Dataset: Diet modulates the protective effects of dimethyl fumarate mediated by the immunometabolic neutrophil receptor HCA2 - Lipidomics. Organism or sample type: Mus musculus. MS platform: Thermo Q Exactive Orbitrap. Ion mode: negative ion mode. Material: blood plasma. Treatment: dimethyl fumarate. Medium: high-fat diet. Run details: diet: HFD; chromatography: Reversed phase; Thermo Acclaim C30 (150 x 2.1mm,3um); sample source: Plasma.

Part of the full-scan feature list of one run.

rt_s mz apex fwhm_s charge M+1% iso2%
924 824.665 9.0e4 11 - - -
924 1564.912 4.6e4 9 - - -
926 892.569 4.5e5 13 1 51 -
926 960.557 3.6e5 13 1 53 -
926 1496.923 3.5e5 14 - - -
926 872.582 3.0e5 13 1 47 -
926 1485.926 2.0e5 13 1 45 -
926 794.609 1.7e5 13 - - -
926 940.571 1.5e5 13 1 58 -
926 1164.519 1.5e5 13 1 72 -
926 1498.930 1.3e5 14 - - -
926 1008.558 1.1e5 10 - - -
926 1232.504 1.1e5 13 - - -
926 1076.543 8.1e4 13 - - -
926 886.618 5.9e4 10 - - -
929 872.687 8.1e5 9 1 54 13
929 664.591 6.3e5 10 1 46 12
929 750.547 6.3e5 12 1 55 11
929 968.715 5.2e5 12 1 60 20
929 964.634 5.0e5 10 1 55 16
929 618.585 4.3e5 10 1 39 -
929 1076.838 4.0e5 10 1 69 28
929 842.675 2.8e5 10 - - -
929 1028.545 2.5e5 13 1 51 -
929 1096.532 2.1e5 13 1 49 -
929 765.606 2.0e5 10 - - -
929 1036.702 1.7e5 11 - - -
929 1032.621 1.7e5 10 1 60 -
929 654.562 1.2e5 10 - - -
929 946.556 1.1e5 10 - - -
929 1641.339 1.1e5 10 - - -
929 910.599 1.1e5 10 - - -
929 1100.608 1.0e5 10 - - -
929 905.685 9.6e4 10 - - -
929 832.614 9.3e4 20 - - -
929 943.644 9.1e4 10 - - -
929 944.559 8.5e4 10 - - -
929 1046.634 7.8e4 16 1 89 -
929 620.600 7.5e4 14 - - -
929 1168.597 6.1e4 10 - - -
929 311.202 4.0e4 77 - - -
932 910.658 8.2e5 14 1 54 -
932 814.680 4.2e5 11 1 60 -
932 866.630 3.5e5 14 1 52 -
932 890.630 1.8e5 14 1 59 -
932 978.645 1.6e5 14 1 78 -
932 934.617 8.4e4 9 - - -
932 1123.612 6.7e4 14 - - -
932 852.651 6.6e4 14 - - -
932 1459.537 6.3e4 15 1 70 -
932 1114.619 5.5e4 14 - - -
932 941.690 5.1e4 26 - - -
932 1182.608 4.6e4 15 - - -
932 840.616 3.9e4 16 - - -
935 1197.616 6.2e5 19 1 65 30
935 1265.602 4.5e5 19 1 64 37
935 894.663 3.8e5 21 1 51 -
935 1333.590 3.4e5 19 1 69 37
935 1401.577 2.7e5 19 1 63 34
935 1161.739 1.9e5 15 1 65 25
935 915.637 1.8e5 15 - - -
935 983.623 1.6e5 15 - - -
935 1143.645 1.5e5 31 1 69 -
935 1051.610 1.4e5 17 - - -
935 1279.618 1.4e5 25 1 58 -
935 1075.658 1.3e5 33 - - -
935 1211.633 1.2e5 27 1 65 42
935 1670.354 1.1e5 18 1 94 90
935 1119.597 1.1e5 19 - - -
935 1187.586 1.1e5 17 - - -
935 1347.607 1.1e5 27 1 63 40
935 1010.641 1.0e5 21 1 52 -
935 1738.340 9.9e4 11 1 95 105
935 1078.627 9.8e4 17 - - -
935 1255.571 9.6e4 22 - - -
935 1942.301 9.5e4 11 1 98 64
935 1806.329 9.4e4 11 1 114 96
935 1415.596 9.3e4 25 1 79 -
935 814.600 9.0e4 17 1 38 -
935 2010.287 8.5e4 9 1 124 -
935 1874.312 8.1e4 12 1 130 -
935 1214.601 8.0e4 21 1 62 -
935 908.679 7.4e4 13 1 46 -
935 2146.253 6.8e4 11 1 102 70
935 1003.609 6.3e4 10 - - -
935 1551.570 6.2e4 22 1 91 -
935 2078.281 5.9e4 12 1 113 94
935 1350.573 5.9e4 24 1 86 -
935 1418.567 5.5e4 19 - - -
935 1673.526 5.5e4 13 1 67 -
935 1070.593 5.3e4 12 1 91 -
935 987.636 5.2e4 11 - - -
935 1393.550 5.2e4 38 - - -
935 1191.597 4.9e4 15 - - -
935 2214.251 4.5e4 8 1 86 -
935 1327.571 4.5e4 13 - - -
935 1529.530 4.4e4 25 - - -
935 1002.607 4.1e4 20 - - -
935 1054.615 4.0e4 21 - - -
937 1469.565 2.1e5 19 1 64 -
